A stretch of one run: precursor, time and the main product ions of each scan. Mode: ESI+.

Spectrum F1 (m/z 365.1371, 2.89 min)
365.134 (100), 299.070 (25), 194.085 (20), 198.860 (20), 220.129 (16), 245.054 (16), 256.098 (16), 259.085 (15), 174.089 (15), 347.088 (15), 325.223 (14), 182.988 (14), 192.071 (14), 218.120 (13), 191.069 (13), 116.051 (13), 167.058 (12), 315.361 (12), 343.115 (12), 212.006 (12), 226.011 (12), 274.990 (12)

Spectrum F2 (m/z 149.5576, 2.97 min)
135.103 (100), 134.094 (42), 136.105 (25), 120.084 (18), 106.069 (16), 128.987 (11), 138.049 (10), 133.996 (9), 133.085 (9), 134.919 (9), 115.055 (8), 132.005 (8), 105.067 (7), 134.945 (7), 121.081 (6), 130.070 (5), 135.074 (5)

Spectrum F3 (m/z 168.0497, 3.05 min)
115.055 (100), 120.078 (89), 131.004 (46), 129.055 (44), 165.142 (44), 141.105 (43), 117.059 (39), 133.989 (38), 142.061 (38), 159.041 (37), 124.002 (36), 149.026 (36), 126.063 (35), 142.036 (35), 151.123 (35), 116.058 (34), 121.083 (34), 141.051 (34), 104.060 (33), 126.945 (33), 125.985 (32), 107.067 (32)

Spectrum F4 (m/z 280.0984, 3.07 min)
280.097 (100), 237.103 (55), 108.049 (24), 169.057 (24), 263.130 (23), 223.091 (19), 136.075 (19), 265.096 (18), 209.106 (17), 134.063 (17), 137.052 (16), 251.098 (16), 127.035 (16), 84.957 (15), 159.094 (15), 193.084 (15), 199.082 (15), 145.045 (15), 217.132 (15), 119.003 (14), 107.045 (14), 207.134 (14)

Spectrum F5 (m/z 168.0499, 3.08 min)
159.051 (100), 140.053 (98), 111.043 (77), 137.050 (77), 151.050 (77), 125.985 (74), 130.029 (73), 107.049 (70), 150.061 (70), 130.061 (68), 142.068 (68), 152.079 (68), 109.064 (67), 119.071 (67), 98.094 (65), 115.074 (63), 168.053 (63), 160.077 (61), 166.028 (61), 115.054 (59), 127.075 (54), 122.985 (51)

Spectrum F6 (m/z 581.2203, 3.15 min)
371.079 (100), 177.022 (80), 223.026 (43), 372.079 (35), 389.090 (33), 433.165 (32), 415.154 (25), 390.092 (25), 159.011 (24), 303.122 (22), 416.151 (21), 205.015 (17), 241.036 (17), 211.144 (13), 353.068 (12), 285.110 (11), 575.085 (11), 369.146 (11), 307.064 (11), 326.079 (10), 581.217 (10), 267.101 (10)

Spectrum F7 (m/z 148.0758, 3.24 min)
135.104 (100), 134.096 (30), 132.088 (9), 124.012 (9), 146.058 (9), 130.963 (8), 112.016 (8), 138.032 (8), 103.055 (7), 120.084 (7), 106.004 (7), 106.065 (7), 132.002 (7), 105.032 (5)

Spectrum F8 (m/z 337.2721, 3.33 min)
313.106 (100), 331.116 (85), 295.095 (47), 337.270 (36), 314.110 (28), 332.123 (27), 303.123 (23), 267.104 (18), 296.095 (13), 200.021 (10), 249.093 (10), 248.125 (9), 286.117 (9), 315.140 (9), 217.054 (8), 321.137 (8), 285.111 (7), 315.099 (7), 247.080 (7), 165.063 (7), 157.040 (7), 250.092 (7)

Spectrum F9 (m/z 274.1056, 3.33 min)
233.125 (100), 251.135 (17), 234.127 (16), 212.140 (5), 211.144 (5), 248.128 (3), 235.127 (3), 139.129 (2)

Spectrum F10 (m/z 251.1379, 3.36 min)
211.143 (100), 248.130 (38), 233.129 (15), 234.133 (14), 237.089 (13), 182.083 (13), 249.109 (13), 136.075 (12), 248.164 (10), 91.054 (10), 156.026 (9), 162.085 (9), 145.062 (9), 191.039 (9), 123.043 (8), 193.060 (8), 147.039 (8), 183.085 (8), 240.132 (8), 249.085 (8), 248.245 (7), 206.116 (7)

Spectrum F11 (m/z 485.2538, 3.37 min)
485.249 (100), 483.253 (59), 162.029 (23), 293.124 (22), 211.144 (21), 273.116 (13), 465.242 (12), 372.166 (11), 255.109 (11), 233.122 (9), 274.103 (8), 275.114 (8), 276.144 (7), 247.117 (7), 294.125 (6), 463.245 (6), 176.032 (6), 292.126 (6), 417.240 (6), 291.132 (6), 185.070 (6), 127.084 (6)

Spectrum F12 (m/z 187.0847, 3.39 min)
185.097 (100), 152.064 (84), 134.053 (81), 143.060 (59), 165.138 (46), 161.069 (46), 164.034 (37), 116.056 (36), 184.083 (35), 125.046 (33), 152.042 (32), 164.072 (31), 127.997 (31), 154.018 (29), 136.008 (27), 162.907 (26), 153.067 (26), 142.069 (23), 166.118 (23), 154.061 (23), 173.079 (22), 131.036 (21)

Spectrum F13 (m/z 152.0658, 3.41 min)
150.127 (100), 135.104 (59), 134.095 (21), 136.106 (14), 139.124 (8), 120.076 (7), 107.006 (7), 107.082 (7), 108.062 (6), 110.060 (6), 115.008 (6), 121.090 (6), 105.071 (5), 134.125 (5), 117.012 (4)

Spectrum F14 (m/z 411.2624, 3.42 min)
411.262 (100), 215.139 (81), 169.134 (35), 298.178 (33), 153.101 (31), 197.129 (22), 365.241 (21), 294.185 (17), 361.085 (15), 203.947 (15), 217.145 (14), 299.172 (13), 341.230 (12), 342.155 (12), 200.027 (11), 170.131 (11), 212.006 (11), 255.134 (11), 253.148 (11), 280.079 (11), 401.048 (11), 154.108 (11)

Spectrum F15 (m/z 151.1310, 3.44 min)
135.104 (100), 151.132 (33), 134.095 (26), 136.105 (13), 132.002 (12), 120.083 (12), 106.069 (11), 118.070 (10), 110.977 (8), 110.007 (8), 119.073 (8), 122.093 (7), 138.093 (7), 96.993 (7), 122.060 (7), 131.075 (6), 62.071 (6), 110.033 (6)

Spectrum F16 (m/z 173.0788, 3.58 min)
160.051 (100), 169.057 (61), 142.041 (18), 91.054 (13), 165.004 (13), 154.128 (12), 125.100 (11), 132.036 (11), 147.050 (11), 161.070 (10), 161.048 (10), 130.066 (10), 92.040 (10), 121.062 (10), 155.058 (9), 138.056 (9), 157.099 (9), 154.066 (9), 151.111 (9), 117.057 (9), 170.058 (9), 145.064 (9)

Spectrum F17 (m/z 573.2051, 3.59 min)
329.080 (100), 347.091 (88), 301.084 (82), 319.094 (72), 283.075 (55), 330.081 (27), 348.093 (20), 320.099 (12), 527.194 (10), 327.231 (10), 302.088 (9), 284.077 (8), 573.198 (8), 331.076 (8), 285.072 (7), 452.549 (7), 327.106 (6), 327.130 (5), 331.153 (5), 267.111 (5), 319.157 (5), 370.105 (4)

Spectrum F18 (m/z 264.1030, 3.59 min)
264.102 (100), 262.096 (22), 245.124 (10), 151.045 (9), 138.056 (9), 160.051 (8), 199.062 (8), 217.077 (6), 120.082 (6), 219.090 (5), 169.057 (5), 154.072 (5), 169.009 (5), 218.076 (5), 136.009 (4), 188.071 (4), 246.126 (4), 145.055 (4), 245.088 (4), 177.066 (3), 123.082 (3), 175.130 (3)

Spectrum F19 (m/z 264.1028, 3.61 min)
264.102 (100), 217.073 (28), 120.081 (19), 219.096 (18), 245.125 (17), 151.050 (17), 262.095 (15), 244.018 (13), 150.041 (11), 262.050 (11), 239.050 (10), 136.054 (10), 186.964 (10), 222.129 (9), 173.042 (9), 245.079 (9), 227.096 (9), 254.159 (8), 125.093 (8), 131.057 (8), 130.993 (8), 153.062 (8)

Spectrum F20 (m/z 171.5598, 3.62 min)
160.049 (100), 132.004 (25), 150.013 (24), 146.063 (18), 129.068 (17), 130.961 (17), 97.069 (17), 169.057 (16), 119.038 (16), 128.986 (15), 159.044 (15), 122.027 (15), 150.981 (14), 116.035 (14), 129.046 (14), 130.052 (14), 107.039 (14), 149.063 (13), 133.000 (13), 160.077 (13), 131.054 (13), 112.962 (12)

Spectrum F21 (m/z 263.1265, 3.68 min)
263.124 (100), 261.125 (27), 221.077 (13), 220.995 (11), 207.068 (11), 158.061 (11), 243.114 (11), 217.113 (10), 174.996 (9), 103.058 (9), 136.073 (9), 177.047 (9), 247.240 (9), 255.118 (9), 107.053 (9), 147.046 (9), 98.056 (9), 188.106 (9), 172.114 (9), 248.085 (9), 177.079 (8), 201.061 (8)

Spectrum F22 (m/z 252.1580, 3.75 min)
252.154 (100), 243.061 (17), 193.080 (16), 162.085 (15), 213.046 (15), 207.088 (14), 165.019 (14), 138.081 (13), 173.113 (13), 151.077 (13), 162.060 (12), 250.121 (12), 227.936 (12), 118.066 (12), 239.094 (12), 155.115 (12), 110.055 (11), 111.075 (11), 157.075 (11), 195.101 (11), 169.042 (11), 174.047 (10)

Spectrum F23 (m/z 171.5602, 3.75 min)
160.050 (100), 169.056 (68), 151.046 (42), 122.983 (21), 120.041 (12), 132.002 (12), 150.039 (12), 125.093 (12), 138.056 (12), 159.041 (12), 109.064 (11), 128.058 (11), 126.050 (11), 140.050 (10), 168.040 (10), 152.106 (10), 124.045 (10), 155.051 (10), 131.013 (10), 133.037 (9), 161.101 (9), 161.055 (9)

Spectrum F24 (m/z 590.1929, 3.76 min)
317.057 (100), 345.051 (81), 299.047 (71), 318.062 (65), 346.062 (42), 543.164 (35), 364.082 (31), 345.104 (31), 343.222 (24), 545.161 (24), 544.160 (22), 283.078 (22), 301.072 (22), 343.064 (21), 590.192 (19), 319.095 (18), 347.147 (18), 297.053 (18), 329.074 (18), 136.064 (17), 303.041 (17), 301.035 (17)

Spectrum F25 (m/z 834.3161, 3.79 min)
345.053 (100), 364.080 (94), 590.187 (66), 317.057 (66), 346.067 (40), 299.048 (39), 543.167 (32), 591.191 (23), 301.078 (23), 544.171 (20), 589.176 (18), 283.073 (17), 545.167 (16), 301.054 (15), 365.083 (14), 319.056 (14), 318.062 (13), 320.098 (11), 319.094 (11), 347.058 (10), 344.049 (9), 343.058 (8)

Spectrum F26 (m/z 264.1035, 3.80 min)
264.101 (100), 245.129 (7), 199.062 (7), 160.051 (6), 151.046 (5), 120.081 (5), 227.118 (4), 211.039 (4), 91.054 (3), 138.059 (3), 169.054 (3), 201.136 (3), 153.064 (3), 97.039 (3), 172.113 (3), 213.078 (3), 236.075 (3), 125.070 (3), 169.006 (3), 159.012 (3), 154.074 (2), 190.059 (2)

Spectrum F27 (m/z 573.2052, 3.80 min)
301.085 (100), 329.080 (81), 283.074 (75), 319.095 (73), 347.090 (70), 330.082 (32), 527.194 (22), 348.096 (19), 302.090 (17), 320.097 (14), 327.233 (14), 452.552 (11), 528.196 (10), 529.194 (9), 573.199 (9), 284.076 (8), 267.109 (7), 268.099 (7), 321.102 (6), 357.101 (5), 136.006 (5), 285.110 (5)

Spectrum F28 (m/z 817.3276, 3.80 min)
329.081 (100), 347.089 (94), 301.085 (58), 573.198 (56), 319.095 (44), 283.073 (38), 330.085 (37), 348.099 (33), 574.207 (27), 527.194 (25), 264.097 (16), 592.220 (15), 366.106 (15), 528.197 (14), 575.221 (12), 452.547 (11), 320.097 (9), 350.108 (8), 349.091 (8), 303.082 (7), 392.477 (7), 359.668 (7)

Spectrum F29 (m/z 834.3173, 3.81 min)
364.079 (100), 346.067 (81), 590.187 (75), 317.058 (38), 591.192 (36), 301.083 (24), 345.051 (20), 365.081 (19), 543.157 (18), 297.048 (17), 545.164 (14), 283.079 (14), 347.077 (12), 487.580 (11), 607.196 (11), 288.123 (11), 466.164 (11), 588.142 (11), 593.184 (11), 574.621 (10), 590.661 (10), 593.224 (10)

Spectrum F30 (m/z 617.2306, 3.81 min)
391.112 (100), 301.080 (87), 540.001 (81), 283.079 (62), 351.953 (57), 527.193 (52), 339.052 (48), 415.973 (48), 477.986 (44), 373.111 (41), 393.970 (39), 413.971 (36), 452.548 (36), 154.971 (34), 288.933 (33), 301.116 (33), 331.012 (33), 343.139 (33), 229.987 (33), 374.115 (33), 340.089 (32), 167.988 (32)

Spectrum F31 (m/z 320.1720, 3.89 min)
136.060 (100), 204.125 (87), 148.063 (62), 320.171 (27), 144.041 (20), 206.127 (15), 216.152 (15), 174.139 (14), 246.983 (14), 174.091 (14), 258.154 (14), 257.227 (14), 158.134 (13), 159.116 (13), 299.154 (13), 302.067 (13), 168.918 (12), 203.116 (12), 202.030 (11), 209.049 (11), 275.105 (11), 297.130 (11)

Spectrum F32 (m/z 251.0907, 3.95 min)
251.088 (100), 191.070 (9), 140.083 (9), 249.108 (8), 234.122 (8), 213.989 (7), 229.075 (7), 175.075 (7), 174.036 (7), 211.965 (7), 249.158 (7), 204.100 (7), 158.936 (6), 198.956 (6), 205.191 (6), 163.095 (6), 194.000 (6), 160.072 (6), 220.141 (6), 170.009 (6), 183.150 (6), 173.071 (6)

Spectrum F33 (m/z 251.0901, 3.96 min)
251.089 (100), 249.107 (19), 144.047 (17), 183.087 (12), 193.968 (10), 174.068 (10), 232.104 (9), 206.762 (9), 228.113 (9), 123.029 (9), 183.972 (8), 209.023 (8), 209.129 (8), 183.123 (8), 191.069 (8), 143.079 (8), 187.984 (8), 200.142 (8), 217.034 (8), 203.109 (8), 212.977 (8), 168.936 (8)

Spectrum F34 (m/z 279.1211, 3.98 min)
279.120 (100), 231.109 (76), 144.045 (26), 249.126 (25), 212.943 (24), 182.935 (18), 187.101 (18), 119.961 (17), 178.066 (17), 160.117 (16), 162.014 (16), 190.165 (16), 202.967 (16), 176.101 (15), 277.160 (15), 150.012 (15), 189.049 (14), 232.092 (14), 194.948 (14), 276.083 (14), 202.081 (14), 137.131 (13)

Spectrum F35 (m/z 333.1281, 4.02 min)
197.015 (100), 269.117 (95), 224.017 (93), 290.180 (92), 196.030 (91), 283.848 (89), 284.909 (88), 253.082 (86), 227.066 (82), 278.094 (81), 303.112 (81), 149.056 (78), 213.051 (78), 326.135 (77), 241.079 (76), 265.249 (76), 285.151 (73), 131.002 (72), 287.130 (72), 194.054 (70), 301.092 (70), 322.126 (70)

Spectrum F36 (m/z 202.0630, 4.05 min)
158.082 (100), 130.065 (81), 180.058 (65), 157.072 (24), 158.963 (24), 95.066 (23), 121.076 (23), 98.961 (23), 171.051 (22), 118.064 (22), 200.060 (22), 138.023 (21), 166.028 (21), 189.931 (21), 120.952 (21), 181.982 (21), 189.065 (20), 157.102 (20), 155.088 (20), 117.056 (19), 165.026 (19), 124.005 (19)

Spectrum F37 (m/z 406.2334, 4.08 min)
406.233 (100), 293.146 (29), 289.150 (23), 205.139 (22), 136.079 (20), 148.076 (20), 146.060 (19), 200.027 (16), 352.111 (16), 132.102 (15), 197.048 (15), 131.000 (14), 134.063 (14), 149.077 (14), 261.158 (14), 319.189 (14), 120.083 (13), 144.078 (13), 115.057 (13), 204.138 (13), 389.172 (13), 242.128 (13)

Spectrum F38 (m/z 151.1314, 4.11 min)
135.104 (100), 134.096 (50), 151.132 (28), 120.081 (14), 105.055 (11), 143.122 (10), 93.057 (10), 124.016 (9), 106.036 (9), 136.105 (9), 138.095 (8), 116.005 (8), 120.024 (8), 120.046 (8), 134.160 (7), 132.003 (7), 92.061 (6), 132.991 (5)

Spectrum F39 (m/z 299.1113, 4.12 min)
299.110 (100), 213.072 (22), 297.157 (10), 247.241 (9), 190.085 (7), 97.040 (7), 107.088 (7), 242.999 (7), 165.977 (6), 281.172 (6), 246.043 (6), 196.995 (6), 211.128 (6), 167.127 (6), 163.087 (6), 131.007 (6), 109.103 (6), 229.072 (6), 241.058 (6), 266.249 (6), 206.070 (5), 253.165 (5)

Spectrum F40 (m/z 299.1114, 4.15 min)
299.107 (100), 213.073 (27), 257.248 (23), 229.070 (21), 162.093 (16), 212.058 (15), 264.084 (14), 213.004 (13), 297.123 (13), 209.020 (13), 276.083 (13), 140.093 (13), 211.062 (13), 195.059 (12), 121.103 (11), 248.088 (11), 104.939 (11), 234.153 (11), 190.074 (11), 234.924 (11), 268.073 (11), 123.043 (11)

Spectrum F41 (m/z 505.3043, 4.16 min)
229.154 (100), 230.160 (17), 136.076 (17), 505.297 (9), 249.163 (9), 277.151 (9), 245.126 (9), 293.093 (8), 295.195 (7), 272.757 (7), 217.089 (7), 421.129 (7), 262.073 (6), 425.211 (6), 258.067 (6), 221.033 (6), 216.981 (6), 331.038 (6), 249.111 (6), 278.164 (6), 137.080 (6), 188.068 (6)

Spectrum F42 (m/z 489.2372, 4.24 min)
489.233 (100), 136.077 (41), 461.233 (38), 169.132 (29), 326.168 (27), 197.126 (21), 175.966 (17), 218.135 (16), 360.212 (15), 407.113 (14), 103.061 (14), 318.006 (14), 330.021 (14), 372.153 (14), 136.117 (13), 266.115 (13), 338.143 (13), 391.693 (13), 101.949 (13), 197.163 (13), 415.281 (13), 281.106 (13)

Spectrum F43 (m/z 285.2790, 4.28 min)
130.065 (100), 131.070 (20), 132.080 (15), 170.059 (12), 193.996 (12), 146.056 (10), 229.125 (9), 112.111 (9), 143.053 (9), 258.154 (9), 157.092 (8), 238.061 (8), 159.094 (8), 228.074 (8), 244.914 (8), 201.013 (8), 227.195 (8), 239.115 (8), 222.032 (7), 267.097 (7), 182.120 (7), 186.013 (7)

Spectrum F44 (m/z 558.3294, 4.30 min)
360.190 (100), 263.135 (32), 361.196 (17), 171.149 (15), 197.127 (13), 435.080 (13), 486.004 (12), 288.062 (11), 273.138 (11), 325.180 (10), 363.195 (10), 362.194 (10), 296.191 (10), 213.117 (10), 233.073 (10), 383.150 (10), 182.892 (9), 246.108 (9), 308.140 (9), 211.143 (9), 264.136 (9), 345.166 (9)

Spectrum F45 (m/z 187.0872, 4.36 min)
187.085 (100), 160.071 (28), 91.054 (24), 172.065 (22), 120.044 (21), 171.098 (21), 134.961 (18), 135.079 (17), 125.095 (16), 134.095 (16), 117.058 (14), 121.046 (13), 116.954 (12), 152.057 (12), 170.061 (12), 161.059 (11), 131.068 (11), 97.102 (11), 139.075 (11), 114.956 (10), 104.059 (10), 159.088 (10)

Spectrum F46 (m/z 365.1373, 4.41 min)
365.135 (100), 245.069 (20), 193.999 (17), 193.209 (16), 175.108 (15), 209.069 (15), 289.110 (15), 310.997 (15), 250.074 (14), 303.102 (14), 261.081 (14), 199.127 (14), 234.070 (14), 259.168 (14), 287.171 (14), 202.990 (13), 214.068 (13), 253.091 (13), 335.109 (13), 238.992 (13), 205.967 (12), 363.236 (12)

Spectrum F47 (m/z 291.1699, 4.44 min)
178.085 (100), 179.090 (25), 132.079 (19), 105.075 (14), 213.113 (12), 145.899 (11), 192.101 (11), 289.251 (10), 164.151 (10), 156.041 (9), 174.028 (9), 258.186 (9), 139.014 (9), 228.977 (9), 230.954 (9), 160.037 (8), 180.082 (8), 183.115 (8), 192.977 (8), 224.062 (8), 153.099 (8), 194.035 (8)

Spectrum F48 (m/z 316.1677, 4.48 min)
316.165 (100), 171.092 (92), 182.087 (69), 213.076 (68), 247.080 (59), 273.122 (59), 170.035 (57), 139.016 (56), 239.077 (55), 116.043 (55), 143.091 (54), 271.152 (54), 128.051 (53), 249.077 (53), 183.115 (52), 224.121 (51), 255.055 (51), 122.062 (50), 133.051 (50), 183.085 (50), 251.123 (50), 170.097 (49)

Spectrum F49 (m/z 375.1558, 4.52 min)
194.081 (100), 152.070 (75), 134.059 (15), 120.078 (12), 259.139 (12), 153.072 (11), 195.081 (11), 315.131 (11), 93.072 (9), 163.077 (9), 287.942 (9), 143.086 (8), 259.165 (8), 182.075 (8), 197.082 (8), 176.072 (8), 148.076 (8), 355.093 (8), 220.017 (7), 136.068 (7), 144.085 (7), 355.131 (7)

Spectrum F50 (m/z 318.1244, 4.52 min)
318.122 (100), 171.089 (20), 182.083 (17), 316.156 (16), 298.154 (15), 281.065 (15), 140.010 (14), 173.074 (14), 170.079 (13), 250.243 (13), 108.050 (13), 130.070 (12), 188.090 (12), 151.067 (12), 132.054 (12), 140.918 (12), 300.098 (12), 153.001 (12), 158.926 (11), 169.072 (11), 124.071 (11), 223.101 (11)

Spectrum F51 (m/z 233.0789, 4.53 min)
233.075 (100), 215.128 (27), 216.123 (26), 157.074 (19), 118.020 (15), 200.086 (15), 118.067 (14), 107.082 (14), 166.989 (14), 143.956 (13), 132.079 (13), 154.059 (13), 231.141 (13), 224.145 (12), 140.989 (12), 110.070 (12), 205.165 (12), 221.078 (12), 194.938 (12), 209.089 (12), 130.061 (11), 130.998 (11)

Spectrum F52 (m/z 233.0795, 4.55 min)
233.077 (100), 157.076 (11), 215.126 (10), 130.067 (7), 183.999 (5), 120.083 (5), 105.071 (5), 216.130 (4), 117.057 (4), 136.933 (4), 172.075 (4), 219.106 (4), 214.094 (4), 191.939 (4), 201.095 (4), 221.090 (4), 175.080 (4), 203.129 (4), 210.060 (4), 131.083 (4), 213.059 (4), 196.005 (4)

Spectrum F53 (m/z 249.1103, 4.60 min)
249.109 (100), 226.056 (19), 191.069 (17), 207.056 (17), 244.049 (16), 161.096 (15), 179.036 (15), 171.090 (15), 186.051 (15), 188.024 (15), 219.123 (15), 107.008 (15), 196.033 (14), 230.068 (14), 158.991 (14), 219.100 (14), 201.066 (14), 205.978 (14), 217.060 (14), 203.044 (13), 205.039 (13), 135.012 (13)

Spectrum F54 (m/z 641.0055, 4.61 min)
427.080 (100), 396.236 (44), 504.592 (40), 602.019 (40), 311.049 (38), 397.322 (37), 517.440 (37), 625.340 (37), 533.094 (36), 361.130 (35), 399.885 (34), 440.217 (34), 220.114 (34), 416.981 (34), 478.034 (34), 488.019 (34), 478.943 (33), 508.560 (33), 150.063 (33), 283.102 (33), 330.133 (33), 539.976 (32)

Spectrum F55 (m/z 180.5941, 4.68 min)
162.055 (100), 163.054 (19), 134.059 (18), 149.014 (10), 147.012 (10), 141.962 (9), 113.961 (9), 115.025 (8), 155.063 (8), 127.033 (8), 168.060 (8), 155.115 (8), 109.103 (7), 118.046 (7), 116.052 (7), 155.971 (7), 97.978 (7), 111.024 (7), 164.060 (6), 157.020 (6), 132.041 (6), 152.111 (6)

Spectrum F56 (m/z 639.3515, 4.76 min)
639.347 (100), 229.133 (31), 230.135 (31), 201.139 (29), 132.080 (26), 582.011 (24), 395.228 (23), 117.060 (17), 497.984 (17), 617.128 (17), 146.060 (16), 257.128 (16), 336.093 (16), 393.969 (16), 529.562 (16), 542.297 (16), 184.953 (15), 217.133 (15), 304.962 (15), 345.147 (15), 480.164 (15), 632.129 (15)

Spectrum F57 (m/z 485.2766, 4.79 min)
485.272 (100), 201.138 (30), 257.129 (30), 241.154 (26), 202.135 (22), 229.137 (20), 132.080 (18), 258.130 (16), 372.408 (14), 395.127 (14), 440.497 (12), 448.499 (12), 330.987 (11), 393.906 (11), 432.265 (11), 171.090 (11), 413.211 (11), 356.941 (11), 346.043 (10), 277.139 (10), 179.108 (10), 393.124 (10)

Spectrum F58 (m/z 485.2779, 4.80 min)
132.080 (100), 201.138 (99), 257.127 (85), 485.274 (61), 229.134 (50), 241.156 (44), 258.131 (23), 133.082 (20), 230.131 (20), 210.115 (19), 273.102 (16), 455.110 (16), 105.068 (16), 203.143 (16), 270.052 (16), 248.145 (15), 294.047 (15), 259.130 (15), 218.126 (15), 467.272 (15), 159.091 (14), 242.143 (14)

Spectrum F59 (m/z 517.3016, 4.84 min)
229.155 (100), 515.278 (40), 230.154 (32), 423.112 (25), 448.498 (21), 264.116 (20), 289.164 (20), 325.057 (19), 483.252 (19), 430.529 (19), 98.098 (18), 184.080 (17), 112.073 (17), 262.176 (17), 187.011 (16), 309.118 (16), 473.251 (16), 232.035 (16), 309.157 (16), 397.116 (16), 425.137 (16), 335.123 (15)

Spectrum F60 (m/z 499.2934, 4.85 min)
499.290 (100), 146.096 (75), 243.145 (51), 229.157 (18), 301.137 (16), 271.138 (16), 377.015 (16), 255.176 (16), 453.553 (15), 331.175 (15), 129.066 (15), 147.101 (14), 245.157 (14), 293.976 (14), 271.109 (14), 174.086 (14), 382.056 (13), 389.094 (13), 246.992 (13), 415.045 (13), 131.002 (13), 233.170 (13)

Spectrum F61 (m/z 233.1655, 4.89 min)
166.087 (100), 120.081 (82), 194.104 (11), 193.079 (10), 103.054 (10), 163.978 (10), 180.074 (10), 180.897 (9), 216.123 (9), 159.029 (9), 131.050 (9), 159.061 (9), 190.125 (8), 149.061 (8), 230.096 (8), 143.992 (8), 120.111 (8), 163.085 (8), 190.964 (8), 231.102 (8), 117.057 (7), 146.056 (7)

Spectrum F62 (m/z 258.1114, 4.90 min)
258.108 (100), 233.168 (18), 199.079 (14), 157.020 (13), 175.127 (13), 93.068 (12), 131.007 (12), 147.082 (12), 188.065 (12), 120.079 (11), 148.073 (11), 192.044 (11), 169.068 (11), 125.093 (10), 146.094 (10), 183.088 (10), 103.055 (10), 133.062 (10), 206.118 (10), 171.077 (10), 220.032 (10), 180.927 (10)

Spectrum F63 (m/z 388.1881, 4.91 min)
229.096 (100), 184.076 (95), 388.189 (73), 230.098 (33), 183.090 (28), 342.177 (22), 130.066 (21), 146.058 (18), 156.082 (18), 315.165 (18), 317.117 (17), 293.147 (16), 157.969 (15), 212.086 (14), 83.928 (14), 185.046 (13), 185.081 (13), 118.063 (12), 137.043 (12), 226.946 (12), 144.085 (12), 270.186 (12)

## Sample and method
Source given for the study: mixed oral bacterial isolates
MS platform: maXis
Preparation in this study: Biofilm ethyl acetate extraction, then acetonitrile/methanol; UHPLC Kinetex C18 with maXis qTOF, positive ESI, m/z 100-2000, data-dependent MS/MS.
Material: biofilm extract
Title: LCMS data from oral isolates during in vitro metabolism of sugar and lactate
